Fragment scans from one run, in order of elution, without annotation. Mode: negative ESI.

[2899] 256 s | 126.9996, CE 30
Ion m/z | intensity
--- | ---
84.5734 | 871
94.1837 | 999
104.5819 | 930

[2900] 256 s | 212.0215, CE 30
Ion m/z | intensity
--- | ---
92.0489 | 360
134.0264 | 51
136.0421 | 245
140.9998 | 354
146.0959 | 523
148.1116 | 999
156.0110 | 233

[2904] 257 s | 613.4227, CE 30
Ion m/z | intensity
--- | ---
76.5939 | 616
181.8717 | 557
325.0517 | 575
481.3001 | 999

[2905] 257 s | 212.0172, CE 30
Ion m/z | intensity
--- | ---
92.0488 | 350
134.0266 | 59
136.0420 | 227
140.9997 | 327
146.0959 | 482
148.1115 | 999
156.0109 | 200

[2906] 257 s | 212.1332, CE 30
Ion m/z | intensity
--- | ---
92.0490 | 340
134.0265 | 60
136.0421 | 256
140.9998 | 327
146.0958 | 479
148.1116 | 999
156.0109 | 227

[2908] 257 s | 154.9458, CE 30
Ion m/z | intensity
--- | ---
72.9918 | 12
76.9688 | 8
154.9458 | 999

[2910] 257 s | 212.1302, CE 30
Ion m/z | intensity
--- | ---
92.0489 | 319
134.0265 | 46
136.0421 | 237
140.9999 | 338
146.0959 | 491
148.1115 | 999
156.0110 | 205

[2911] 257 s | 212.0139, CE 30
Ion m/z | intensity
--- | ---
92.0489 | 346
136.0418 | 216
140.9998 | 337
146.0959 | 505
148.1115 | 999
156.0108 | 206
212.0117 | 68

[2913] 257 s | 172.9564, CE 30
Ion m/z | intensity
--- | ---
154.9457 | 999
172.9564 | 199

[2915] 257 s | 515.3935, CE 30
Ion m/z | intensity
--- | ---
88.8537 | 539
99.0501 | 535
132.6519 | 540
201.5364 | 999
304.2076 | 676
374.5786 | 626
426.2247 | 612

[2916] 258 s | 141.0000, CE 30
Ion m/z | intensity
--- | ---
73.8373 | 963
109.2624 | 999

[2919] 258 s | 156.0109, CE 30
Ion m/z | intensity
--- | ---
78.9717 | 33
79.9794 | 23
92.0489 | 455
156.0109 | 999

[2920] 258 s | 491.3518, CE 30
Ion m/z | intensity
--- | ---
95.8761 | 131
197.0870 | 999
203.9515 | 134
304.1996 | 171
391.2350 | 155

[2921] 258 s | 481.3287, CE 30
Ion m/z | intensity
--- | ---
83.0849 | 176
203.0478 | 166
391.2330 | 999

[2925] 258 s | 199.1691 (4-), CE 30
Ion m/z | intensity
--- | ---
73.7572 | 9
74.0757 | 10
83.5637 | 10
84.4821 | 10
189.8767 | 11
197.3832 | 45
197.4047 | 23
199.1689 | 999
304.2072 | 14

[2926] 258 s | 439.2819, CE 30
Ion m/z | intensity
--- | ---
83.0486 | 999
124.7534 | 221
163.7795 | 244
173.7524 | 247
346.7061 | 269

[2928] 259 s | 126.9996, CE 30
Ion m/z | intensity
--- | ---
89.8358 | 999
100.3920 | 827
114.1534 | 957

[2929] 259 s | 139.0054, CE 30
Ion m/z | intensity
--- | ---
96.9585 | 999
139.0053 | 308

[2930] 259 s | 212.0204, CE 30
Ion m/z | intensity
--- | ---
92.0489 | 304
134.0265 | 52
136.0421 | 248
140.9998 | 296
146.0959 | 438
148.1115 | 999
156.0107 | 185

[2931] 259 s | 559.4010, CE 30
Ion m/z | intensity
--- | ---
83.8692 | 202
199.1684 | 999
203.0496 | 233
491.1884 | 312

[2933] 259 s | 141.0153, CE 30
Ion m/z | intensity
--- | ---
81.1452 | 908
118.6107 | 999
118.8421 | 921

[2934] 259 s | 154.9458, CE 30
Ion m/z | intensity
--- | ---
72.9913 | 11
154.9458 | 999

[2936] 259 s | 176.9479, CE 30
Ion m/z | intensity
--- | ---
94.9788 | 75
156.9414 | 999
158.9372 | 94
176.9479 | 188

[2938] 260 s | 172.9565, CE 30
Ion m/z | intensity
--- | ---
154.9457 | 999
172.9564 | 201

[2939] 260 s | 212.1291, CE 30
Ion m/z | intensity
--- | ---
92.0489 | 316
136.0420 | 235
140.9998 | 352
146.0958 | 494
148.1116 | 999
156.0111 | 209

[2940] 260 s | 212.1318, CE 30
Ion m/z | intensity
--- | ---
92.0489 | 403
134.0266 | 70
136.0419 | 266
140.9999 | 369
146.0959 | 519
148.1115 | 999
156.0109 | 257

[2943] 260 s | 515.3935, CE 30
Ion m/z | intensity
--- | ---
80.8195 | 546
123.0252 | 534
200.5589 | 999
288.6786 | 530

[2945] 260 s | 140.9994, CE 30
Ion m/z | intensity
--- | ---
75.0755 | 962
83.9263 | 769
92.0657 | 912
99.0777 | 833
104.9298 | 887
105.0385 | 911
107.1325 | 825
109.0187 | 999
111.1086 | 886
112.9733 | 828
114.9897 | 993
122.8410 | 958

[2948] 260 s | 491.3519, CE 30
Ion m/z | intensity
--- | ---
106.5311 | 508
199.4216 | 967
301.4987 | 716
408.8141 | 999

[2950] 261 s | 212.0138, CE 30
Ion m/z | intensity
--- | ---
92.0488 | 279
136.0420 | 230
140.9998 | 329
146.0959 | 454
148.1115 | 999
156.0109 | 225
197.0832 | 74

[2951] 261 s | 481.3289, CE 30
Ion m/z | intensity
--- | ---
203.0480 | 404
300.3423 | 354
308.8944 | 304
383.2441 | 291
391.2294 | 999
408.9398 | 301
457.6563 | 270

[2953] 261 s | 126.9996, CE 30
Ion m/z | intensity
--- | ---
126.9037 | 999

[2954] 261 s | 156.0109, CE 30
Ion m/z | intensity
--- | ---
78.9716 | 22
92.0489 | 494
156.0109 | 999

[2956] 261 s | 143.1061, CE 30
Ion m/z | intensity
--- | ---
72.2274 | 458
80.8666 | 461
143.1063 | 999

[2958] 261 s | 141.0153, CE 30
Ion m/z | intensity
--- | ---
84.9178 | 999
91.2381 | 860
103.1633 | 758

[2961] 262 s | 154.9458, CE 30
Ion m/z | intensity
--- | ---
72.9914 | 14
75.9082 | 8
154.9457 | 999

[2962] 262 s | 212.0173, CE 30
Ion m/z | intensity
--- | ---
92.0489 | 287
134.0265 | 49
136.0421 | 232
140.9997 | 323
146.0959 | 484
148.1115 | 999
156.0108 | 199

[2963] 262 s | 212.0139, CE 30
Ion m/z | intensity
--- | ---
92.0489 | 294
134.0263 | 55
136.0422 | 207
140.9998 | 341
146.0959 | 485
148.1115 | 999
156.0107 | 200
212.0142 | 59

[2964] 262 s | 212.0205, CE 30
Ion m/z | intensity
--- | ---
92.0489 | 312
134.0265 | 47
136.0421 | 214
140.9998 | 322
146.0959 | 465
148.1116 | 999
156.0108 | 226
212.0242 | 91

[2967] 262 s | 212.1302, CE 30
Ion m/z | intensity
--- | ---
92.0489 | 333
134.0266 | 63
136.0419 | 269
140.9999 | 339
146.0959 | 508
148.1115 | 999
156.0109 | 214

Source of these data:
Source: Homo sapiens
Instrument: Thermo Q Exactive Plus Orbitrap
This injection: method: CSH, negative mode; material: jejunum lumen supernatant; time: time point 16; factor: Time point 16
Project: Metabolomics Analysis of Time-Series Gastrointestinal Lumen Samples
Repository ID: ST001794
